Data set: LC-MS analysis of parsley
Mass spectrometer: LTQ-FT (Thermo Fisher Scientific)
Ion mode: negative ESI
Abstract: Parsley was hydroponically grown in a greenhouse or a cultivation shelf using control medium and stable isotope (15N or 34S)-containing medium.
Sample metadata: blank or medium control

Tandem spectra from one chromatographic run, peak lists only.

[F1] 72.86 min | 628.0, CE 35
```
377.0,100%
```

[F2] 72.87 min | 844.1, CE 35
```
593.1,100%
```

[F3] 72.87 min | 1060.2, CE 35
```
809.3,99%
810.2,100%
```

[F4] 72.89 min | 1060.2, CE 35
```
809.2,100%
```

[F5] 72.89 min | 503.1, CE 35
```
223.0,4%
251.2,71%
252.1,100%
253.1,43%
264.0,4%
277.3,21%
365.3,4%
405.2,3%
414.5,4%
417.8,14%
430.2,2%
437.0,11%
442.5,5%
449.5,5%
459.3,18%
461.2,16%
466.7,23%
467.4,23%
468.3,20%
469.1,19%
474.4,31%
476.6,3%
477.6,9%
481.9,2%
486.1,4%
487.4,14%
495.5,5%
```

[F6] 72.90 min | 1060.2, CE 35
```
809.3,100%
810.3,75%
```

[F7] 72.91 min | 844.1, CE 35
```
593.1,100%
```

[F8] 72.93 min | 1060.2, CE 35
```
809.2,100%
```

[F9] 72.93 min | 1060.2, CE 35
```
809.3,100%
810.3,56%
```

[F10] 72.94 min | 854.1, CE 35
```
558.2,39%
559.2,31%
603.1,68%
809.3,100%
```

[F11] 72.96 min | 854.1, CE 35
```
558.2,47%
559.2,43%
603.1,84%
808.7,12%
809.3,100%
810.3,2%
```

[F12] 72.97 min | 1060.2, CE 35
```
809.4,43%
810.3,100%
811.3,62%
```

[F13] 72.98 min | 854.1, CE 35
```
558.2,51%
559.2,51%
560.3,16%
603.1,91%
604.1,28%
809.3,100%
810.3,58%
```

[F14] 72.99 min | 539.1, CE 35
```
343.4,12%
349.0,43%
393.3,22%
395.1,23%
409.0,51%
424.9,16%
429.5,96%
430.9,57%
432.3,21%
454.5,53%
465.4,53%
467.9,29%
469.1,39%
471.0,100%
483.0,67%
495.6,38%
501.0,14%
502.9,15%
509.5,23%
520.0,33%
521.1,67%
```

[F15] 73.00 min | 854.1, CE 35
```
558.2,44%
559.2,39%
601.1,2%
603.1,78%
809.3,100%
810.3,2%
```

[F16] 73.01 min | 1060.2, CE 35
```
809.3,30%
810.3,100%
811.3,55%
```

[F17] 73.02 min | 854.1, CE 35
```
558.2,53%
559.2,51%
560.2,11%
603.1,87%
604.2,28%
809.3,100%
810.3,57%
```

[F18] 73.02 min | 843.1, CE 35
```
593.1,100%
594.1,36%
```

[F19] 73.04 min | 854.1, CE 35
```
558.2,46%
559.2,46%
560.2,11%
603.2,83%
604.1,29%
809.3,100%
810.3,52%
811.2,2%
```

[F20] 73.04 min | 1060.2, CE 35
```
809.4,41%
810.3,100%
811.4,41%
```

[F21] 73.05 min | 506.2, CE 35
```
251.2,11%
252.2,23%
253.1,58%
254.3,20%
277.5,6%
284.4,4%
318.5,2%
358.3,5%
410.3,4%
422.0,5%
426.1,6%
437.9,100%
451.2,5%
459.9,33%
460.6,2%
461.9,29%
466.0,4%
468.7,6%
470.0,15%
488.4,12%
491.7,4%
```

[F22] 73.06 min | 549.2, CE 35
```
265.2,33%
269.1,21%
341.3,98%
361.3,57%
414.9,27%
431.5,20%
474.9,100%
505.1,76%
529.5,21%
531.6,63%
535.3,66%
```

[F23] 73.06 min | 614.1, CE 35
```
201.1,14%
220.1,3%
250.8,36%
252.1,2%
360.3,3%
361.2,8%
423.7,6%
467.5,11%
485.6,16%
517.6,6%
555.9,13%
567.6,14%
569.0,28%
570.3,100%
571.1,3%
578.4,7%
585.6,5%
595.4,9%
```

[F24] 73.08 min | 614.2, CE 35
```
263.3,7%
283.1,8%
285.3,3%
311.1,11%
361.2,3%
379.7,9%
439.3,9%
478.1,7%
510.4,11%
526.8,5%
529.5,10%
545.9,16%
555.0,17%
555.9,13%
557.6,5%
559.2,3%
568.5,25%
570.0,100%
572.6,11%
577.5,24%
596.0,12%
```

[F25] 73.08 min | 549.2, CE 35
```
264.4,34%
293.4,31%
297.2,100%
392.7,54%
415.5,14%
452.5,19%
475.3,8%
485.1,20%
503.1,99%
504.3,27%
522.2,10%
530.6,19%
531.8,20%
539.2,12%
```

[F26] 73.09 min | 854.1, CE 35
```
558.3,18%
559.2,34%
560.2,30%
561.3,5%
603.1,27%
604.1,61%
605.1,13%
810.2,100%
811.3,36%
```

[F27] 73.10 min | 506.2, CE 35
```
251.2,12%
252.1,42%
253.1,47%
254.2,15%
278.3,5%
374.6,3%
393.3,4%
394.1,2%
438.1,100%
459.4,4%
460.2,13%
462.2,4%
468.3,9%
474.5,2%
478.0,8%
487.3,7%
488.1,5%
506.0,8%
```

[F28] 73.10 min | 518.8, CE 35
```
251.2,7%
264.0,23%
326.9,22%
336.9,5%
343.9,9%
385.1,17%
389.4,5%
392.1,17%
427.2,29%
428.6,14%
439.5,8%
456.3,59%
459.3,8%
464.2,17%
472.3,54%
473.5,21%
474.3,12%
476.2,16%
482.3,79%
498.2,10%
501.5,100%
518.5,4%
```

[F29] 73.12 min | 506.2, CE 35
```
182.1,2%
243.3,4%
250.9,22%
252.2,35%
253.2,11%
254.1,8%
311.0,6%
404.5,3%
410.2,11%
438.1,100%
439.0,2%
443.2,3%
444.6,7%
459.5,24%
460.4,6%
463.6,3%
468.1,4%
470.3,17%
471.2,7%
486.4,3%
487.4,9%
488.3,15%
```

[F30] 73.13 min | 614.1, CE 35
```
251.4,3%
299.2,12%
345.1,13%
363.2,7%
385.4,8%
486.3,36%
489.1,3%
518.4,14%
540.5,10%
542.0,11%
545.3,2%
546.5,20%
551.6,6%
563.3,7%
567.0,4%
568.2,27%
569.8,32%
570.4,100%
575.0,10%
585.7,9%
596.3,20%
```

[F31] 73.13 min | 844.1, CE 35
```
593.2,46%
594.2,100%
595.2,100%
```

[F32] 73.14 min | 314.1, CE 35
```
137.0,3%
155.0,6%
183.1,7%
196.2,12%
197.4,5%
199.0,25%
200.3,5%
227.0,6%
230.3,6%
241.6,13%
245.8,12%
249.4,17%
251.8,46%
253.3,5%
254.4,6%
257.4,3%
267.7,13%
268.6,14%
269.6,20%
271.0,3%
293.4,16%
294.4,4%
295.1,100%
296.3,20%
298.5,19%
```

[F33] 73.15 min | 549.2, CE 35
```
251.4,23%
297.3,4%
321.2,19%
334.2,14%
401.3,100%
406.7,12%
414.8,12%
420.4,5%
447.9,16%
462.8,48%
475.1,9%
481.3,23%
503.4,79%
506.1,6%
515.8,46%
522.3,31%
531.4,26%
549.4,7%
```

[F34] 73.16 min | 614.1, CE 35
```
251.0,20%
283.3,15%
397.3,15%
412.2,19%
425.2,13%
483.5,10%
484.8,14%
488.7,11%
509.4,11%
539.2,11%
541.2,17%
546.5,19%
551.7,17%
553.0,21%
555.9,27%
568.3,78%
570.1,100%
570.8,10%
577.9,16%
595.4,26%
596.1,20%
```

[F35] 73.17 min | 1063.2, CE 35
```
809.3,12%
810.4,67%
811.3,100%
812.3,61%
```

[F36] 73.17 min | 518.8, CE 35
```
266.0,11%
286.4,6%
313.1,26%
360.4,4%
391.4,5%
392.3,7%
414.5,12%
423.2,12%
444.9,19%
446.2,11%
447.0,4%
450.3,5%
456.1,100%
473.3,43%
482.2,35%
483.4,7%
499.6,21%
500.9,46%
501.5,19%
503.3,3%
```

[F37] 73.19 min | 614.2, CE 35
```
331.5,24%
362.2,57%
427.5,9%
429.3,20%
444.2,21%
460.6,45%
467.5,7%
499.8,23%
554.8,14%
557.5,21%
567.9,77%
569.4,42%
570.4,100%
576.2,12%
581.4,25%
585.0,21%
587.0,15%
594.0,60%
597.2,51%
```

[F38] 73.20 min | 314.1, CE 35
```
157.0,7%
183.2,6%
184.3,5%
193.6,3%
197.3,14%
198.4,3%
199.1,7%
213.3,10%
225.4,2%
227.2,10%
233.1,3%
234.3,4%
241.2,4%
249.7,4%
251.4,7%
255.1,4%
267.2,4%
269.1,25%
271.1,3%
277.4,8%
293.2,9%
294.0,3%
295.2,100%
296.3,23%
298.3,2%
311.2,7%
```

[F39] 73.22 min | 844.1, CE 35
```
593.2,100%
594.2,34%
```

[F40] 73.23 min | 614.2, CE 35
```
251.3,11%
261.5,4%
283.2,4%
361.1,18%
370.3,3%
377.7,5%
382.2,2%
386.2,5%
401.3,3%
429.1,4%
455.4,8%
484.3,4%
492.4,5%
512.3,8%
537.3,8%
551.5,4%
553.3,4%
568.2,13%
570.3,100%
571.4,4%
575.9,5%
582.1,12%
585.9,12%
594.3,3%
595.7,4%
```
